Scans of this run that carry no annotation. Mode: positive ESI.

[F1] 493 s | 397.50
M/Z;RelativeIntensity
102.0935;1.00
59.0605;0.83
360.2009;0.49
113.0344;0.35
123.1167;0.22
84.0873;0.21
81.0771;0.13
70.0287;0.13
244.0924;0.11
182.0558;0.11
58.0653;0.10
361.2043;0.09
79.0589;0.07
62.0602;0.06
69.9923;0.06
103.0969;0.06
67.0543;0.04
55.0181;0.04
156.0401;0.04
56.9650;0.04
55.0545;0.04
149.0232;0.03
91.0593;0.03
184.1694;0.03
71.0855;0.03
57.0701;0.03
128.1068;0.03
101.0619;0.03
89.0656;0.03
87.0499;0.03
95.0897;0.02
200.0661;0.02
62.9292;0.02
69.0699;0.02
73.0283;0.02
53.0388;0.02

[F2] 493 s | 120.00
M/Z;RelativeIntensity
60.0445;1.00
58.0653;0.61
59.0731;0.45
118.0861;0.36
100.0789;0.14
59.0605;0.13
55.0545;0.11
63.9286;0.08
62.9291;0.07
113.1071;0.06
58.0289;0.06
79.0589;0.06
91.0593;0.06
67.0542;0.06
112.0993;0.05
96.0485;0.04
65.9255;0.04
65.0386;0.04
56.0497;0.04
81.0771;0.03
69.0335;0.03
53.0389;0.03
84.0873;0.03
64.9273;0.03
67.9243;0.03
80.0542;0.03
69.0698;0.03
95.0533;0.03
68.0495;0.03
82.0724;0.03
70.0651;0.02
55.0180;0.02
51.0232;0.02
71.0491;0.02
61.0479;0.02
96.0850;0.02

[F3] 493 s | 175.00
M/Z;RelativeIntensity
138.9925;1.00
62.9291;0.90
118.0861;0.86
63.9286;0.68
139.0179;0.59
79.0017;0.52
97.0108;0.49
135.0438;0.47
140.9907;0.43
58.0653;0.43
64.9273;0.41
65.9255;0.40
59.0605;0.39
163.0179;0.39
60.9866;0.37
116.9857;0.35
73.0759;0.34
98.9785;0.34
91.0593;0.30
67.9243;0.27
97.9611;0.26
139.9683;0.26
65.0386;0.25
95.0533;0.23
134.9962;0.22
121.0074;0.21
55.0545;0.20
81.0771;0.20
157.9788;0.19
162.0338;0.18
56.9650;0.18
83.0929;0.18
99.9580;0.17
79.0589;0.17
67.0542;0.16
102.0935;0.16

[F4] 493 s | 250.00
M/Z;RelativeIntensity
244.0924;1.00
113.0344;0.96
69.9923;0.75
200.0662;0.64
59.0605;0.51
182.0558;0.48
89.0656;0.42
70.0287;0.31
91.0593;0.25
93.0740;0.24
180.0444;0.20
165.0544;0.17
181.0284;0.15
79.0017;0.14
65.0386;0.14
121.0647;0.13
79.0589;0.12
95.0533;0.12
65.9255;0.11
63.9287;0.11
163.0179;0.11
162.0338;0.10
245.0961;0.10
97.0108;0.10
60.9866;0.10
139.9683;0.09
87.0499;0.09
53.0388;0.08
98.9786;0.08
115.0541;0.08
58.0653;0.08
116.9858;0.08
133.0857;0.08
67.9243;0.08
105.0458;0.08
156.0401;0.08

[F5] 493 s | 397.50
M/Z;RelativeIntensity
59.0605;1.00
102.0935;0.99
360.2009;0.44
113.0344;0.38
84.0873;0.23
123.1166;0.21
70.0287;0.14
81.0771;0.14
244.0924;0.13
182.0558;0.11
58.0653;0.10
361.2043;0.08
79.0589;0.08
69.9923;0.07
62.0601;0.06
103.0969;0.05
67.0543;0.05
55.0181;0.04
156.0401;0.04
56.9650;0.04
62.9291;0.04
55.0545;0.04
57.0701;0.04
91.0593;0.04
149.0232;0.04
71.0855;0.03
128.1068;0.03
184.1693;0.03
101.0619;0.03
95.0897;0.03
200.0662;0.03
87.0499;0.03
73.0283;0.02
89.0656;0.02
60.0639;0.02
85.1078;0.02

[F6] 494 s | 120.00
M/Z;RelativeIntensity
60.0445;1.00
58.0653;0.58
59.0731;0.42
118.0861;0.36
59.0605;0.14
100.0789;0.12
62.9291;0.12
55.0545;0.10
63.9287;0.07
113.1071;0.06
67.0542;0.06
64.9273;0.05
58.0289;0.05
79.0589;0.05
91.0593;0.05
112.0993;0.05
96.0486;0.04
65.0386;0.04
56.0497;0.04
65.9255;0.04
53.0388;0.03
84.0873;0.03
69.0699;0.03
95.0533;0.03
70.0651;0.03
80.0542;0.03
81.0771;0.03
68.0495;0.03
82.0724;0.03
71.0491;0.03
55.0181;0.03
67.9243;0.03
110.0598;0.02
69.0335;0.02
96.0849;0.02
61.0479;0.02

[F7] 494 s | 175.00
M/Z;RelativeIntensity
138.9925;1.00
62.9291;0.73
118.0861;0.66
63.9286;0.47
140.9907;0.45
139.0179;0.42
97.0108;0.38
79.0017;0.36
64.9273;0.35
58.0653;0.34
135.0438;0.34
59.0605;0.31
73.0759;0.28
65.9255;0.26
116.9857;0.25
163.0179;0.23
60.9866;0.23
98.9786;0.21
91.0593;0.19
67.9243;0.19
65.0386;0.17
97.9611;0.17
134.9963;0.15
139.9683;0.15
55.0545;0.15
95.0533;0.15
83.0929;0.14
157.9788;0.14
79.0589;0.13
81.0771;0.12
121.0074;0.12
162.0339;0.12
121.9660;0.11
98.0996;0.11
102.0935;0.11
56.9650;0.11

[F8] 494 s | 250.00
M/Z;RelativeIntensity
113.0343;1.00
244.0923;0.97
69.9923;0.87
59.0605;0.73
89.0656;0.65
200.0662;0.65
182.0557;0.50
70.0287;0.36
91.0593;0.29
93.0740;0.26
165.0544;0.19
180.0444;0.19
181.0283;0.16
121.0646;0.16
79.0017;0.16
65.0386;0.16
79.0589;0.15
95.0533;0.14
63.9286;0.14
65.9255;0.14
133.0857;0.13
97.0107;0.13
60.9866;0.12
53.0388;0.11
163.0178;0.11
87.0499;0.11
58.0653;0.10
115.0540;0.09
98.9785;0.09
67.9243;0.09
139.9682;0.09
245.0961;0.09
77.0407;0.09
62.9291;0.09
141.9651;0.09
51.0232;0.09

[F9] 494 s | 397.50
M/Z;RelativeIntensity
59.0605;1.00
102.0935;0.83
360.2009;0.39
113.0344;0.38
84.0873;0.21
123.1166;0.17
70.0287;0.16
244.0924;0.15
81.0771;0.13
182.0558;0.11
58.0653;0.09
79.0589;0.08
69.9923;0.07
361.2043;0.07
62.0602;0.05
67.0543;0.05
103.0969;0.05
55.0545;0.04
55.0181;0.04
56.9650;0.04
149.0231;0.04
156.0400;0.04
91.0593;0.04
71.0855;0.04
57.0701;0.04
62.9291;0.04
101.0619;0.03
184.1693;0.03
200.0663;0.03
87.0499;0.03
128.1068;0.03
89.0656;0.03
73.0283;0.02
85.1078;0.02
95.0897;0.02
69.0699;0.02

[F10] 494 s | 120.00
M/Z;RelativeIntensity
60.0445;1.00
58.0653;0.55
59.0731;0.42
118.0860;0.34
59.0605;0.13
100.0789;0.12
55.0544;0.11
62.9291;0.10
63.9286;0.07
91.0592;0.07
113.1070;0.06
58.0289;0.06
67.0542;0.06
79.0589;0.05
96.0486;0.05
112.0993;0.04
65.9255;0.04
64.9273;0.04
56.0497;0.04
65.0386;0.04
81.0771;0.04
53.0388;0.03
95.0533;0.03
69.0334;0.03
69.0699;0.03
67.9243;0.03
80.0541;0.03
96.0849;0.03
70.0651;0.03
112.0390;0.03
71.0491;0.02
110.0598;0.02
84.0873;0.02
61.0478;0.02
55.0181;0.02
56.9649;0.02

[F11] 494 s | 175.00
M/Z;RelativeIntensity
138.9925;1.00
62.9291;0.69
118.0861;0.67
139.0180;0.45
140.9907;0.44
63.9287;0.42
79.0017;0.35
135.0438;0.35
59.0605;0.34
58.0653;0.33
64.9273;0.32
97.0108;0.30
73.0759;0.29
163.0179;0.28
65.9255;0.25
116.9857;0.23
98.9786;0.22
60.9866;0.21
91.0593;0.20
67.9243;0.19
97.9611;0.19
139.9682;0.17
55.0545;0.17
65.0386;0.16
83.0929;0.15
134.9962;0.15
121.0074;0.14
157.9787;0.14
102.0935;0.13
95.0533;0.13
79.0589;0.13
81.0771;0.13
98.0996;0.12
99.9580;0.12
56.9650;0.12
162.0339;0.12

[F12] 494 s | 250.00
M/Z;RelativeIntensity
244.0924;1.00
113.0344;0.99
89.0656;0.87
69.9923;0.82
59.0605;0.67
200.0662;0.66
182.0558;0.52
70.0287;0.34
91.0593;0.28
93.0740;0.25
180.0445;0.20
133.0857;0.19
165.0544;0.18
65.0386;0.15
181.0284;0.15
79.0017;0.15
121.0646;0.15
63.9287;0.14
79.0589;0.14
95.0533;0.13
65.9255;0.12
163.0179;0.11
97.0108;0.11
60.9866;0.11
162.0339;0.11
98.9786;0.10
87.0499;0.10
245.0961;0.10
139.9682;0.09
53.0388;0.09
141.9651;0.09
115.0541;0.09
58.0653;0.08
67.9243;0.08
156.0400;0.08
77.0408;0.08

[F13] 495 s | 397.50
M/Z;RelativeIntensity
59.0605;1.00
102.0936;0.63
113.0344;0.31
360.2010;0.29
84.0874;0.16
123.1167;0.14
70.0287;0.13
244.0925;0.12
182.0558;0.10
81.0771;0.10
58.0653;0.07
69.9923;0.06
79.0589;0.06
361.2043;0.06
67.0543;0.04
62.0602;0.04
55.0545;0.04
56.9650;0.04
71.0855;0.04
91.0593;0.04
149.0232;0.04
103.0969;0.03
62.9292;0.03
156.0401;0.03
55.0181;0.03
87.0499;0.03
57.0701;0.03
101.0619;0.03
89.0656;0.03
200.0664;0.03
85.1079;0.02
174.9848;0.02
95.0897;0.02
69.0699;0.02
60.0639;0.02
184.1694;0.02

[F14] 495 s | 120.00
M/Z;RelativeIntensity
60.0445;1.00
58.0653;0.61
59.0731;0.46
118.0861;0.35
59.0606;0.14
100.0790;0.12
55.0545;0.11
62.9291;0.09
63.9287;0.08
113.1072;0.06
67.0543;0.06
58.0289;0.06
91.0593;0.05
112.0993;0.05
79.0589;0.05
65.9256;0.04
65.0386;0.04
56.0497;0.04
96.0486;0.04
64.9273;0.04
53.0388;0.03
81.0771;0.03
69.0335;0.03
95.0533;0.03
84.0873;0.03
110.0599;0.03
80.0542;0.03
69.0699;0.03
67.9243;0.03
70.0651;0.03
71.0491;0.03
68.0495;0.02
96.0850;0.02
55.0181;0.02
61.0479;0.02
71.0603;0.02

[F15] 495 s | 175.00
M/Z;RelativeIntensity
62.9291;1.00
138.9925;0.94
118.0861;0.73
63.9287;0.57
139.0180;0.49
64.9273;0.45
79.0017;0.44
97.0108;0.40
140.9907;0.40
58.0653;0.38
135.0439;0.37
59.0606;0.37
65.9255;0.32
73.0759;0.31
163.0179;0.29
116.9858;0.29
60.9866;0.27
98.9786;0.25
91.0593;0.24
67.9243;0.24
55.0545;0.20
65.0386;0.20
97.9611;0.19
95.0533;0.19
139.9683;0.18
98.0996;0.18
134.9963;0.18
79.0589;0.17
121.0074;0.16
83.0929;0.16
162.0339;0.15
81.0771;0.15
51.0232;0.14
56.9650;0.14
157.9788;0.14
99.9580;0.13

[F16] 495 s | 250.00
M/Z;RelativeIntensity
89.0656;1.00
113.0344;0.79
244.0924;0.75
69.9923;0.65
59.0605;0.60
200.0662;0.52
182.0558;0.40
70.0287;0.26
91.0593;0.22
93.0740;0.20
133.0857;0.19
180.0444;0.15
165.0544;0.14
79.0017;0.12
65.0386;0.12
121.0646;0.11
79.0589;0.11
63.9287;0.11
181.0285;0.11
60.9866;0.10
95.0533;0.10
162.0338;0.10
65.9255;0.09
98.9786;0.09
163.0179;0.09
87.0499;0.08
77.0408;0.08
62.9291;0.08
53.0388;0.08
139.9682;0.08
58.0653;0.07
245.0962;0.07
141.9653;0.07
67.9243;0.07
156.0401;0.06
97.0108;0.06

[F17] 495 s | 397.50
M/Z;RelativeIntensity
59.0606;1.00
102.0936;0.44
113.0344;0.25
360.2012;0.23
244.0926;0.11
123.1167;0.11
70.0287;0.10
84.0874;0.10
81.0772;0.08
182.0559;0.08
69.9924;0.05
79.0590;0.05
361.2044;0.05
58.0653;0.04
56.9650;0.04
149.0233;0.03
91.0594;0.03
71.0855;0.03
55.0545;0.03
57.0701;0.03
67.0543;0.03
62.0602;0.03
87.0499;0.03
62.9292;0.03
200.0663;0.02
60.0639;0.02
89.0657;0.02
156.0402;0.02
101.0619;0.02
55.0181;0.02
296.9066;0.02
103.0969;0.02
103.0412;0.02
133.0857;0.02
85.1078;0.02
174.9848;0.02

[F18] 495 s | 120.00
M/Z;RelativeIntensity
60.0445;1.00
58.0653;0.56
59.0731;0.42
118.0861;0.36
59.0606;0.15
62.9291;0.11
100.0790;0.11
55.0545;0.09
63.9287;0.07
67.0543;0.06
113.1072;0.06
58.0289;0.05
91.0593;0.05
79.0589;0.05
64.9273;0.05
96.0486;0.05
112.0994;0.04
65.0386;0.04
65.9255;0.04
81.0772;0.03
53.0389;0.03
56.0497;0.03
69.0335;0.03
80.0542;0.03
110.0599;0.03
95.0533;0.03
71.0491;0.03
67.9243;0.03
82.0724;0.03
70.0651;0.02
69.0699;0.02
55.0181;0.02
84.0873;0.02
61.0479;0.02
96.0851;0.02
112.0391;0.02

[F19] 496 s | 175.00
M/Z;RelativeIntensity
62.9291;1.00
138.9925;0.93
118.0861;0.92
139.0180;0.72
63.9287;0.71
79.0017;0.63
97.0108;0.53
135.0438;0.53
64.9273;0.48
163.0179;0.48
59.0605;0.48
58.0653;0.47
65.9255;0.44
140.9907;0.42
73.0759;0.41
60.9866;0.40
98.9786;0.39
116.9858;0.37
91.0593;0.32
67.9243;0.31
98.0996;0.29
55.0545;0.28
65.0386;0.28
97.9611;0.26
121.0074;0.26
139.9683;0.25
81.0771;0.25
134.9963;0.25
79.0589;0.23
162.0339;0.22
83.0929;0.22
95.0533;0.21
157.9788;0.20
51.0232;0.19
99.9580;0.18
67.0543;0.18

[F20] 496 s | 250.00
M/Z;RelativeIntensity
89.0656;1.00
113.0344;0.59
244.0924;0.56
59.0605;0.50
69.9923;0.47
200.0663;0.38
182.0559;0.27
133.0857;0.21
70.0287;0.18
91.0593;0.16
93.0740;0.14
165.0545;0.09
180.0445;0.08
121.0647;0.08
79.0017;0.07
65.0387;0.07
79.0589;0.07
60.9866;0.07
163.0179;0.07
181.0285;0.07
162.0339;0.07
95.0533;0.07
65.9255;0.07
63.9287;0.07
87.0499;0.06
245.0958;0.06
98.9786;0.06
139.9683;0.06
53.0388;0.06
105.0459;0.05
141.9652;0.05
77.0408;0.05
58.0653;0.05
156.0401;0.05
224.1278;0.05
67.9243;0.05

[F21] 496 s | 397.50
M/Z;RelativeIntensity
59.0606;1.00
102.0936;0.29
113.0344;0.20
360.2011;0.14
244.0925;0.11
70.0287;0.08
84.0874;0.07
123.1167;0.07
81.0772;0.06
182.0559;0.05
69.9924;0.05
79.0590;0.04
71.0855;0.03
56.9650;0.03
58.0653;0.03
149.0233;0.03
62.9292;0.03
55.0545;0.03
87.0499;0.03
91.0594;0.03
361.2044;0.03
57.0701;0.03
101.0619;0.02
89.0657;0.02
67.0543;0.02
85.1078;0.02
60.0639;0.02
200.0664;0.02
156.0401;0.02
55.0181;0.02
296.9064;0.02
294.9179;0.02
62.0602;0.02
133.0857;0.02
174.9848;0.02
100.1154;0.02

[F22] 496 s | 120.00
M/Z;RelativeIntensity
60.0445;1.00
58.0653;0.51
59.0731;0.37
118.0861;0.30
100.0789;0.13
59.0605;0.13
55.0545;0.11
62.9291;0.08
63.9287;0.08
58.0289;0.06
67.0542;0.06
79.0589;0.06
113.1071;0.06
91.0592;0.05
65.9255;0.04
96.0486;0.04
112.0993;0.04
65.0386;0.04
69.0335;0.04
64.9273;0.03
81.0772;0.03
56.0497;0.03
53.0388;0.03
67.9243;0.03
69.0698;0.03
95.0533;0.03
80.0541;0.03
110.0599;0.03
70.0651;0.03
84.0874;0.03
55.0181;0.03
68.0495;0.02
97.9611;0.02
71.0491;0.02
82.0724;0.02
96.0849;0.02

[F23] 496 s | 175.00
M/Z;RelativeIntensity
138.9925;1.00
118.0861;0.62
62.9291;0.62
140.9907;0.47
63.9287;0.46
139.0180;0.42
79.0017;0.38
97.0108;0.35
135.0438;0.32
58.0653;0.31
64.9273;0.31
59.0605;0.29
65.9255;0.28
163.0179;0.27
73.0759;0.26
116.9857;0.23
98.0996;0.23
98.9786;0.22
60.9866;0.21
91.0593;0.20
97.9611;0.20
67.9243;0.19
55.0545;0.17
139.9682;0.17
65.0386;0.17
134.9962;0.15
81.0771;0.14
79.0589;0.14
83.0929;0.14
95.0533;0.13
162.0338;0.13
121.0075;0.13
157.9788;0.13
56.9650;0.12
51.0232;0.11
121.9659;0.11

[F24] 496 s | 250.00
M/Z;RelativeIntensity
89.0656;1.00
113.0344;0.52
244.0924;0.48
59.0605;0.44
69.9923;0.37
200.0663;0.33
182.0558;0.25
133.0857;0.20
70.0287;0.16
91.0593;0.13
93.0740;0.13
165.0544;0.09
180.0444;0.08
121.0647;0.07
163.0179;0.07
65.0386;0.07
162.0339;0.07
79.0017;0.06
79.0589;0.06
181.0284;0.06
139.9683;0.06
63.9287;0.06
65.9255;0.06
98.9786;0.06
95.0533;0.06
60.9866;0.05
87.0499;0.05
245.0962;0.05
53.0388;0.04
77.0408;0.04
97.0108;0.04
141.9652;0.04
156.0402;0.04
226.0819;0.04
105.0458;0.04
90.0681;0.04

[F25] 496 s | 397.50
M/Z;RelativeIntensity
59.0606;1.00
102.0936;0.20
113.0344;0.18
244.0925;0.12
360.2012;0.10
70.0287;0.08
123.1167;0.05
69.9924;0.05
182.0559;0.05
84.0874;0.05
81.0772;0.04
56.9650;0.04
79.0589;0.03
91.0594;0.03
149.0233;0.03
71.0855;0.03
87.0499;0.03
55.0545;0.03
57.0701;0.02
89.0657;0.02
101.0619;0.02
67.0543;0.02
58.0653;0.02
60.0639;0.02
294.9178;0.02
361.2044;0.02
174.9848;0.02
85.1078;0.02
296.9066;0.02
62.9291;0.02
156.0402;0.02
200.0665;0.02
103.0412;0.02
133.0857;0.02
234.9512;0.02
55.0181;0.02

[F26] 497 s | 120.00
M/Z;RelativeIntensity
60.0445;1.00
58.0653;0.58
59.0731;0.45
118.0861;0.39
100.0789;0.13
59.0606;0.13
55.0545;0.12
62.9291;0.10
63.9287;0.08
113.1071;0.07
58.0289;0.06
67.0543;0.06
91.0593;0.06
79.0589;0.06
112.0993;0.05
64.9273;0.05
96.0486;0.05
65.9255;0.04
65.0386;0.04
56.0497;0.04
81.0771;0.03
95.0534;0.03
70.0651;0.03
69.0699;0.03
84.0873;0.03
110.0599;0.03
71.0491;0.03
80.0542;0.03
67.9244;0.03
53.0388;0.03
68.0495;0.03
97.9611;0.03
69.0335;0.03
96.0850;0.02
55.0181;0.02
61.0479;0.02

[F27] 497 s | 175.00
M/Z;RelativeIntensity
62.9291;1.00
138.9926;0.91
118.0861;0.86
63.9287;0.61
139.0180;0.56
97.0108;0.51
79.0017;0.49
64.9273;0.46
140.9907;0.43
135.0438;0.42
59.0605;0.40
58.0653;0.39
65.9255;0.38
98.0996;0.37
163.0179;0.37
73.0759;0.36
60.9866;0.32
116.9858;0.31
91.0593;0.31
98.9786;0.29
97.9611;0.26
67.9243;0.25
65.0386;0.24
55.0545;0.24
139.9683;0.23
134.9962;0.20
121.0075;0.19
79.0589;0.19
162.0338;0.19
81.0771;0.19
95.0533;0.19
157.9788;0.18
83.0929;0.18
56.9650;0.17
99.9580;0.16
70.0651;0.15

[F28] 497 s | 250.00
M/Z;RelativeIntensity
89.0656;1.00
113.0343;0.43
59.0605;0.42
244.0923;0.41
69.9923;0.35
200.0662;0.27
182.0558;0.22
133.0857;0.19
70.0287;0.14
91.0593;0.11
93.0740;0.10
165.0543;0.08
180.0445;0.07
79.0017;0.06
121.0647;0.06
162.0339;0.06
163.0179;0.06
65.0386;0.06
181.0284;0.05
87.0499;0.05
60.9866;0.05
95.0533;0.05
65.9255;0.05
79.0589;0.05
141.9651;0.04
98.9785;0.04
63.9287;0.04
53.0388;0.04
139.9683;0.04
245.0961;0.04
77.0408;0.04
67.9243;0.04
156.0401;0.04
90.0681;0.04
58.0653;0.04
116.9858;0.03

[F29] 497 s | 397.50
M/Z;RelativeIntensity
59.0606;1.00
113.0344;0.14
102.0936;0.12
244.0925;0.12
70.0287;0.08
360.2011;0.06
182.0559;0.04
69.9924;0.04
123.1167;0.04
84.0873;0.03
71.0855;0.03
56.9650;0.03
81.0772;0.03
79.0589;0.03
91.0594;0.03
87.0499;0.03
101.0619;0.03
149.0233;0.02
89.0657;0.02
55.0545;0.02
62.9291;0.02
57.0701;0.02
174.9846;0.02
133.0856;0.02
67.0543;0.02
296.9066;0.02
60.0639;0.02
85.1078;0.02
294.9177;0.02
200.0663;0.02
245.0960;0.01
156.0401;0.01
58.0653;0.01
103.0412;0.01
98.9786;0.01
344.0270;0.01

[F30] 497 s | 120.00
M/Z;RelativeIntensity
60.0445;1.00
58.0653;0.59
59.0731;0.46
118.0861;0.37
59.0606;0.14
62.9292;0.12
55.0545;0.10
100.0790;0.10
63.9287;0.07
113.1072;0.06
67.0543;0.06
64.9273;0.06
58.0289;0.06
79.0590;0.05
91.0593;0.05
65.9256;0.05
112.0993;0.04
65.0387;0.04
81.0771;0.04
56.0497;0.04
96.0486;0.03
84.0874;0.03
80.0542;0.03
71.0491;0.03
53.0389;0.03
67.9243;0.03
69.0335;0.03
70.0651;0.03
69.0699;0.03
95.0534;0.03
98.9874;0.02
110.0599;0.02
50.0154;0.02
55.0181;0.02
51.0233;0.02
68.0495;0.02

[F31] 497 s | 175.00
M/Z;RelativeIntensity
138.9926;1.00
62.9291;0.95
118.0861;0.78
139.0180;0.50
63.9287;0.49
140.9907;0.43
64.9273;0.42
79.0017;0.39
135.0439;0.38
98.0997;0.38
58.0653;0.35
97.0108;0.35
59.0606;0.35
73.0759;0.35
163.0179;0.33
65.9256;0.31
98.9786;0.29
60.9866;0.26
116.9858;0.26
91.0593;0.25
67.9243;0.22
97.9611;0.21
139.9683;0.19
55.0545;0.19
121.0075;0.19
65.0386;0.18
95.0533;0.17
81.0772;0.16
162.0339;0.15
83.0929;0.15
79.0589;0.15
102.0936;0.14
134.9963;0.14
70.0651;0.13
59.0493;0.13
157.9788;0.12

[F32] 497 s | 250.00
M/Z;RelativeIntensity
89.0657;1.00
59.0606;0.42
244.0925;0.39
113.0344;0.39
69.9923;0.30
200.0663;0.25
133.0857;0.21
182.0558;0.20
70.0287;0.12
93.0740;0.10
91.0593;0.10
165.0544;0.07
163.0179;0.06
121.0647;0.06
162.0339;0.06
180.0445;0.05
79.0589;0.05
79.0017;0.05
98.9786;0.05
65.9255;0.05
65.0386;0.05
60.9866;0.05
87.0499;0.05
141.9653;0.04
63.9287;0.04
139.9683;0.04
181.0285;0.04
90.0681;0.04
95.0533;0.04
245.0962;0.04
77.0408;0.03
156.0402;0.03
58.0653;0.03
105.0458;0.03
67.9243;0.03
51.0233;0.03

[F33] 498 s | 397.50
M/Z;RelativeIntensity
59.0605;1.00
113.0344;0.12
244.0925;0.11
102.0936;0.08
70.0287;0.07
69.9923;0.05
360.2010;0.04
182.0558;0.04
87.0499;0.03
56.9650;0.03
149.0232;0.03
91.0593;0.03
71.0855;0.03
84.0874;0.03
89.0656;0.03
81.0771;0.02
62.9292;0.02
55.0545;0.02
79.0589;0.02
123.1166;0.02
60.0639;0.02
57.0701;0.02
101.0619;0.02
133.0857;0.02
67.0543;0.02
85.1078;0.02
200.0663;0.02
296.9063;0.02
156.0401;0.02
174.9848;0.01
58.0653;0.01
100.1154;0.01
294.9177;0.01
98.9786;0.01
103.0412;0.01
245.0959;0.01

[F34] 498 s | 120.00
M/Z;RelativeIntensity
60.0445;1.00
58.0653;0.67
59.0731;0.50
118.0861;0.40
59.0606;0.15
100.0790;0.14
62.9291;0.13
55.0545;0.11
63.9287;0.08
58.0289;0.07
67.0543;0.07
64.9273;0.06
113.1071;0.06
79.0589;0.06
91.0593;0.06
112.0993;0.06
96.0486;0.05
65.0387;0.05
65.9255;0.04
69.0335;0.04
56.0497;0.04
80.0542;0.04
81.0772;0.04
71.0491;0.03
95.0533;0.03
69.0699;0.03
82.0724;0.03
84.0874;0.03
53.0388;0.03
67.9243;0.03
55.0181;0.03
61.0479;0.03
110.0599;0.02
70.0651;0.02
51.0232;0.02
68.0495;0.02

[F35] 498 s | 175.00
M/Z;RelativeIntensity
138.9925;1.00
118.0861;0.66
62.9291;0.61
140.9907;0.44
139.0179;0.38
63.9287;0.37
98.0996;0.35
135.0438;0.32
59.0606;0.32
79.0017;0.32
64.9273;0.30
58.0653;0.30
73.0759;0.28
97.0108;0.27
163.0179;0.27
65.9255;0.24
116.9858;0.22
98.9786;0.21
60.9866;0.19
91.0593;0.18
55.0545;0.18
97.9611;0.17
67.9243;0.17
139.9683;0.16
65.0386;0.16
81.0771;0.15
95.0533;0.13
162.0338;0.13
121.0075;0.13
134.9963;0.12
83.0929;0.12
59.0493;0.12
121.9660;0.12
79.0589;0.11
99.9580;0.11
51.0232;0.11

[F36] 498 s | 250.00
M/Z;RelativeIntensity
89.0656;1.00
59.0605;0.42
113.0344;0.41
244.0925;0.38
69.9923;0.31
200.0663;0.25
133.0857;0.20
182.0558;0.20
70.0287;0.13
91.0593;0.12
93.0740;0.10
165.0545;0.07
65.0386;0.06
79.0017;0.06
163.0179;0.06
162.0339;0.06
180.0445;0.06
79.0589;0.06
121.0647;0.05
87.0499;0.05
60.9866;0.05
98.9786;0.05
65.9256;0.05
95.0533;0.05
77.0408;0.04
90.0681;0.04
141.9652;0.04
53.0389;0.04
63.9287;0.04
139.9683;0.04
181.0285;0.04
115.0541;0.04
62.9291;0.04
58.0653;0.04
245.0961;0.04
156.0401;0.03

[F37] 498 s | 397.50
M/Z;RelativeIntensity
59.0606;1.00
113.0344;0.14
244.0925;0.14
70.0287;0.07
102.0936;0.06
69.9923;0.05
182.0559;0.04
149.0233;0.03
56.9650;0.03
71.0855;0.03
87.0499;0.03
91.0593;0.03
360.2009;0.03
57.0701;0.03
79.0589;0.03
55.0545;0.03
101.0619;0.02
81.0772;0.02
62.9292;0.02
89.0657;0.02
85.1078;0.02
123.1167;0.02
296.9064;0.02
60.0639;0.02
67.0543;0.02
294.9178;0.02
174.9848;0.02
200.0665;0.02
84.0874;0.02
133.0857;0.02
234.9516;0.02
105.0710;0.01
344.0274;0.01
98.9786;0.01
100.1153;0.01
115.0752;0.01

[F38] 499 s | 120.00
M/Z;RelativeIntensity
60.0445;1.00
58.0653;0.58
59.0731;0.48
118.0861;0.34
59.0605;0.15
100.0789;0.12
55.0545;0.11
62.9291;0.10
63.9287;0.08
67.0543;0.06
113.1071;0.06
58.0289;0.06
79.0589;0.05
91.0593;0.05
64.9273;0.05
112.0993;0.05
65.0386;0.04
96.0486;0.04
65.9255;0.04
81.0771;0.03
95.0533;0.03
56.0497;0.03
71.0491;0.03
110.0599;0.03
69.0335;0.03
53.0388;0.03
80.0542;0.03
69.0699;0.03
67.9243;0.03
70.0651;0.03
55.0181;0.03
68.0495;0.02
96.0850;0.02
98.9874;0.02
84.0873;0.02
112.0393;0.02

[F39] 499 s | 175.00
M/Z;RelativeIntensity
138.9926;1.00
118.0861;0.67
62.9291;0.66
140.9907;0.42
139.0180;0.38
98.0996;0.36
63.9287;0.33
135.0439;0.31
64.9273;0.30
73.0759;0.29
79.0017;0.29
59.0605;0.29
97.0108;0.28
58.0653;0.27
163.0179;0.25
65.9255;0.21
116.9858;0.20
91.0593;0.19
98.9786;0.19
60.9866;0.18
97.9611;0.16
67.9243;0.15
83.0929;0.14
55.0545;0.14
81.0772;0.13
65.0386;0.13
139.9683;0.13
95.0533;0.13
79.0589;0.12
156.1382;0.12
162.0339;0.12
59.0493;0.12
121.0075;0.11
157.9789;0.11
134.9963;0.11
121.9660;0.11

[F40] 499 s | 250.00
M/Z;RelativeIntensity
89.0656;1.00
59.0605;0.46
113.0343;0.45
244.0924;0.44
69.9923;0.38
200.0662;0.29
182.0558;0.22
133.0857;0.21
70.0287;0.15
91.0593;0.12
93.0740;0.09
165.0544;0.08
180.0445;0.08
162.0339;0.07
79.0017;0.07
65.0386;0.06
79.0589;0.06
163.0179;0.06
95.0533;0.06
87.0499;0.06
63.9286;0.06
181.0285;0.05
121.0647;0.05
60.9866;0.05
65.9255;0.05
53.0388;0.05
98.9785;0.05
139.9683;0.05
245.0961;0.04
77.0408;0.04
141.9651;0.04
90.0680;0.04
156.0401;0.04
115.0541;0.04
51.0232;0.04
58.0653;0.04

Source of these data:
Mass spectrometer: Q Exactive HF-X
Run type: blank
Dataset: MCOH LC-Orbitrap HRMS ESI+ WSOC Dataset
